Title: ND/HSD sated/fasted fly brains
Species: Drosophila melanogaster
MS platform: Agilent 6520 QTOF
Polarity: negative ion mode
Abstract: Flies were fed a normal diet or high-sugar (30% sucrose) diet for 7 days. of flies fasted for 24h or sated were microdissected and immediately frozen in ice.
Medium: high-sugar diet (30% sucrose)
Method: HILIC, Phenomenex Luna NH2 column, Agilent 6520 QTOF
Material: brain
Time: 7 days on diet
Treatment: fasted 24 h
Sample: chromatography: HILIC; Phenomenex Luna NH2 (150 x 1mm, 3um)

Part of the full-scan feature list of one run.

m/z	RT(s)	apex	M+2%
983.997	1688	6.7e2	-
613.790	1690	7.2e2	-
227.202	1690	7.1e2	-
313.907	1690	6.6e2	-
115.077	1690	6.5e2	-
724.984	1691	7.7e2	-
710.471	1692	1.5e3	-
177.038	1692	8.0e2	-
760.769	1692	6.6e2	-
413.858	1693	1.3e3	-
212.913	1693	1.0e3	-
152.932	1694	7.3e2	-
516.798	1694	6.8e2	-
723.983	1695	1.7e3	-
639.779	1695	6.7e2	-
728.561	1696	8.0e2	-
330.911	1698	7.9e2	-
275.880	1698	6.6e2	-
294.889	1699	1.9e3	-
724.484	1699	1.3e3	-
432.831	1699	8.2e2	-
468.238	1699	8.2e2	-
553.816	1700	1.4e3	-
311.906	1700	1.1e3	-
116.998	1700	6.3e2	-
209.068	1701	7.0e2	-
193.057	1701	6.7e2	-
477.840	1702	1.5e3	-
171.138	1702	1.1e3	-
637.787	1702	7.8e2	-
235.181	1703	1.3e3	-
983.996	1703	1.0e3	-
595.791	1703	9.8e2	-
225.014	1703	8.2e2	-
198.954	1703	7.5e2	-
655.786	1703	7.0e2	-
227.204	1703	6.4e2	-
186.974	1704	1.3e3	-
176.932	1704	7.7e2	-
141.016	1704	6.7e2	-
270.881	1705	2.1e3	-
399.862	1706	1.2e3	-
287.910	1706	1.1e3	-
193.053	1706	7.6e2	-
313.907	1706	7.0e2	-
458.830	1707	1.9e3	-
710.979	1707	1.2e3	-
77.040	1707	9.2e2	-
810.461	1707	8.4e2	-
353.861	1707	8.2e2	-
639.782	1707	7.6e2	-
690.763	1707	6.4e2	-
956.974	1708	1.4e3	-
490.801	1708	1.4e3	-
612.786	1708	1.3e3	-
658.790	1708	8.2e2	-
551.815	1708	8.0e2	-
366.885	1708	6.8e2	-
116.963	1710	1.9e3	-
413.823	1710	1.8e3	-
173.077	1710	1.0e3	-
501.839	1710	9.5e2	-
314.902	1711	1.3e3	-
196.904	1711	1.1e3	-
630.794	1711	8.0e2	-
734.767	1711	7.7e2	-
59.016	1711	6.7e2	-
260.919	1712	1.1e3	-
176.935	1713	7.1e2	-
174.058	1713	6.8e2	-
455.835	1714	1.8e3	-
364.889	1714	1.4e3	-
272.883	1714	7.7e2	-
358.881	1715	9.8e2	-
560.806	1715	9.3e2	-
291.087	1715	8.0e2	-
166.021	1715	7.7e2	-
177.042	1716	8.7e2	-
209.934	1716	8.5e2	-
212.918	1716	7.0e2	-
276.930	1716	6.3e2	-
442.870	1717	9.6e2	-
595.791	1717	9.3e2	-
195.033	1717	7.4e2	-
209.069	1717	6.7e2	-
435.083	1718	1.7e3	-
380.905	1718	1.5e3	-
956.981	1718	1.2e3	-
416.873	1718	1.2e3	-
293.891	1719	2.0e3	-
171.138	1719	1.2e3	-
417.071	1719	1.0e3	-
554.819	1719	8.6e2	-
639.783	1719	7.6e2	-
313.908	1719	7.0e2	-
655.793	1719	6.9e2	-
138.937	1720	8.7e2	-
622.822	1720	7.7e2	-
168.963	1721	7.3e2	-
120.039	1721	7.3e2	-
208.070	1722	1.6e3	-
173.077	1722	9.9e2	-
374.855	1722	8.4e2	-
442.867	1722	8.2e2	-
116.999	1723	6.6e2	-
379.908	1724	8.1e2	-
194.939	1725	1.7e3	-
94.982	1725	7.6e2	-
516.798	1725	6.5e2	-
199.170	1726	8.7e2	-
655.791	1726	7.3e2	-
177.039	1726	7.3e2	-
270.882	1727	2.0e3	-
330.916	1727	1.0e3	-
442.869	1727	8.2e2	-
293.176	1729	8.8e2	-
247.046	1729	8.5e2	-
595.786	1731	1.0e3	-
212.914	1732	7.6e2	-
268.155	1732	6.6e2	-
330.847	1732	6.6e2	-
413.876	1734	1.4e3	-
208.069	1734	1.2e3	-
330.914	1734	1.0e3	-
413.823	1735	1.3e3	-
152.931	1736	1.1e3	-
59.014	1736	9.8e2	-
233.044	1736	8.0e2	-
442.871	1738	1.0e3	-
434.971	1738	8.4e2	-
371.871	1738	7.0e2	-
318.888	1739	1.8e3	-
682.788	1739	7.7e2	-
294.893	1740	1.3e3	-
1034.988	1740	6.7e2	-
516.811	1743	8.6e2	-
272.879	1743	7.6e2	-
270.882	1744	2.1e3	-
138.938	1744	8.9e2	-
176.930	1744	7.6e2	-
168.964	1746	7.3e2	-
399.864	1747	1.1e3	-
313.906	1747	6.9e2	-
550.767	1747	6.4e2	-
265.148	1748	1.5e3	-
209.066	1748	7.5e2	-
553.822	1750	9.0e2	-
177.040	1750	8.6e2	-
372.866	1750	7.6e2	-
554.815	1750	7.4e2	-
137.936	1751	1.0e3	-
254.905	1751	8.5e2	-
417.074	1751	7.0e2	-
622.821	1751	6.9e2	-
174.060	1751	6.7e2	-
196.904	1752	1.1e3	-
260.919	1752	1.0e3	-
253.019	1752	9.3e2	-
195.036	1752	7.2e2	-
330.916	1753	1.2e3	-
212.913	1753	8.5e2	-
595.792	1753	7.8e2	-
379.907	1753	6.5e2	-
413.823	1754	1.2e3	-
1030.012	1754	9.3e2	-
193.055	1754	9.2e2	-
268.154	1754	7.3e2	-
413.875	1755	1.3e3	-
293.174	1755	7.5e2	-
294.889	1756	1.6e3	-
285.047	1756	1.2e3	-
656.787	1757	1.2e3	-
253.021	1758	7.7e2	-
196.909	1759	7.6e2	-
638.782	1760	1.6e3	-
596.814	1760	9.3e2	-
413.825	1762	1.2e3	-
194.940	1763	1.7e3	-
233.048	1763	8.7e2	-
253.019	1764	8.3e2	-
1015.979	1765	9.1e2	-
276.931	1765	7.8e2	-
516.796	1765	6.4e2	-
354.855	1766	9.7e2	-
595.784	1766	7.3e2	-
283.264	1767	1.3e3	-
353.856	1770	8.1e2	-
958.975	1770	7.0e2	-
374.854	1771	8.4e2	-
596.804	1771	6.8e2	-
253.021	1773	8.3e2	-
639.783	1773	7.1e2	-
260.917	1774	7.1e2	-
723.978	1775	1.2e3	-
379.907	1775	6.8e2	-
141.016	1775	6.5e2	-
478.837	1775	6.4e2	-
612.787	1776	9.2e2	-
138.938	1776	9.0e2	-
285.099	1777	1.1e3	-
330.983	1777	6.6e2	-
214.916	1778	9.1e2	-
516.799	1778	6.8e2	-
374.855	1779	7.0e2	-
259.920	1780	1.3e3	-
710.473	1780	1.2e3	-
186.974	1781	1.2e3	-
138.937	1781	9.5e2	-
499.842	1781	9.4e2	-
700.790	1781	6.5e2	-
595.777	1782	7.5e2	-
173.075	1782	6.8e2	-
209.068	1782	6.6e2	-
247.048	1783	8.3e2	-
682.791	1784	8.0e2	-
196.903	1785	1.4e3	-
205.159	1785	7.3e2	-
439.879	1788	1.0e3	-
553.816	1789	7.9e2	-
293.180	1789	7.2e2	-
255.233	1790	2.1e3	-
499.842	1790	9.7e2	-
254.904	1790	8.9e2	-
176.932	1791	6.4e2	-
194.938	1792	1.9e3	-
356.994	1792	1.3e3	-
193.054	1792	1.3e3	-
374.851	1792	8.3e2	-
537.803	1792	6.6e2	-
317.891	1792	6.4e2	-
311.906	1793	1.1e3	-
199.170	1793	8.3e2	-
380.905	1794	1.3e3	-
227.202	1794	1.1e3	-
152.931	1794	1.1e3	-
173.078	1794	8.7e2	-
134.973	1794	7.9e2	-
209.066	1795	8.5e2	-
519.848	1796	1.6e3	-
455.835	1796	1.4e3	-
724.486	1796	9.0e2	-
285.046	1797	1.1e3	-
434.972	1797	8.1e2	-
330.986	1797	6.8e2	-
285.097	1798	1.3e3	-
638.783	1798	1.2e3	-
330.918	1798	9.7e2	-
272.877	1798	6.4e2	-
983.996	1799	1.1e3	-
260.919	1799	8.3e2	-
358.879	1800	1.1e3	-
254.903	1800	7.2e2	-
313.909	1800	6.5e2	-
138.938	1801	9.6e2	-
413.873	1802	1.1e3	-
177.040	1802	1.1e3	-
209.069	1802	7.8e2	-
174.057	1802	7.5e2	-
722.967	1803	7.1e2	-
150.936	1804	1.4e3	-
595.789	1804	6.6e2	-
417.078	1805	6.5e2	-
537.806	1805	6.5e2	-
120.039	1806	1.0e3	-
657.790	1806	7.5e2	-
129.092	1806	6.6e2	-
655.792	1806	6.5e2	-
272.881	1807	8.1e2	-
499.845	1807	7.7e2	-
502.838	1807	6.8e2	-
519.850	1808	1.4e3	-
233.046	1808	1.2e3	-
710.974	1808	1.1e3	-
234.923	1809	2.0e3	-
253.020	1809	9.8e2	-
138.936	1810	9.3e2	-
168.963	1810	6.7e2	-
235.182	1811	1.3e3	-
285.051	1811	1.1e3	-
196.906	1811	8.4e2	-
353.858	1811	7.1e2	-
313.914	1811	6.6e2	-
214.914	1812	1.4e3	-
314.900	1813	7.4e2	-
312.981	1815	6.4e2	-
413.876	1816	1.1e3	-
354.856	1816	8.7e2	-
283.264	1818	1.6e3	-
441.871	1818	9.3e2	-
416.867	1818	8.6e2	-
499.842	1818	8.5e2	-
254.905	1818	8.1e2	-
552.819	1819	1.5e3	-
580.812	1819	9.4e2	-
137.936	1819	9.1e2	-
198.954	1819	7.2e2	-
293.180	1819	6.7e2	-
413.823	1820	1.2e3	-
710.473	1820	1.1e3	-
205.160	1820	7.3e2	-
297.031	1820	6.8e2	-
442.869	1820	6.8e2	-
723.480	1821	1.9e3	-
285.047	1821	1.4e3	-
415.877	1821	1.2e3	-
371.866	1821	6.4e2	-
380.906	1822	1.1e3	-
311.904	1822	1.1e3	-
209.936	1822	7.2e2	-
370.868	1823	2.1e3	-
596.805	1823	7.2e2	-
294.890	1824	1.1e3	-
209.070	1824	1.1e3	-
253.020	1824	9.8e2	-
330.915	1824	8.9e2	-
364.892	1824	8.2e2	-
560.806	1824	8.0e2	-
807.990	1824	6.8e2	-
637.786	1824	6.5e2	-
259.921	1825	1.5e3	-
455.835	1825	1.3e3	-
287.910	1825	9.7e2	-
212.915	1825	8.6e2	-
379.909	1825	7.3e2	-
314.904	1826	1.0e3	-
330.988	1826	7.1e2	-
193.056	1827	9.2e2	-
723.485	1829	1.3e3	-
477.845	1829	1.0e3	-
176.931	1829	9.8e2	-
199.170	1829	8.3e2	-
374.852	1829	7.3e2	-
168.965	1829	6.8e2	-
276.879	1829	6.5e2	-
356.994	1830	1.0e3	-
270.882	1831	1.9e3	-
143.108	1831	1.8e3	-
275.109	1831	7.4e2	-
94.981	1831	6.6e2	-
177.044	1833	8.5e2	-
490.805	1833	7.1e2	-
312.984	1833	6.3e2	-
380.902	1834	1.1e3	-
176.044	1835	1.9e3	-
314.902	1835	8.8e2	-
520.843	1836	8.4e2	-
330.915	1836	7.8e2	-
537.800	1837	6.4e2	-
208.070	1838	1.9e3	-
415.877	1839	1.1e3	-
265.148	1839	1.0e3	-
416.872	1840	9.9e2	-
413.876	1841	1.1e3	-
354.851	1842	8.3e2	-
176.046	1843	2.0e3	-
174.060	1843	6.5e2	-
477.838	1844	1.1e3	-
415.873	1844	1.1e3	-
612.783	1844	6.9e2	-
490.801	1844	6.8e2	-
194.939	1845	1.8e3	-
311.904	1845	8.6e2	-
254.906	1845	7.4e2	-
247.046	1846	7.9e2	-
212.911	1846	6.8e2	-
371.867	1846	6.7e2	-
435.084	1847	1.8e3	-
691.977	1847	9.8e2	-
311.906	1847	8.6e2	-
205.160	1847	7.7e2	-
417.076	1848	9.6e2	-
434.098	1848	7.5e2	-
724.479	1850	8.4e2	-
259.919	1850	8.4e2	-
233.046	1851	7.9e2	-
318.885	1852	1.2e3	-
580.816	1852	8.3e2	-
477.842	1853	9.2e2	-
364.886	1853	6.6e2	-
196.905	1854	9.7e2	-
199.170	1854	9.2e2	-
413.855	1854	8.7e2	-
399.860	1854	8.1e2	-
380.903	1855	1.2e3	-
560.803	1855	6.7e2	-
330.915	1856	8.1e2	-
311.902	1856	7.4e2	-
312.907	1857	1.6e3	-
442.868	1858	7.6e2	-
141.016	1858	7.4e2	-
212.072	1858	7.3e2	-
94.981	1860	6.5e2	-
997.014	1861	1.2e3	-
150.938	1861	1.1e3	-
434.974	1863	6.5e2	-
194.939	1864	1.6e3	-
958.972	1864	1.0e3	-
227.204	1864	7.9e2	-
1031.977	1864	7.1e2	-
374.854	1865	7.0e2	-
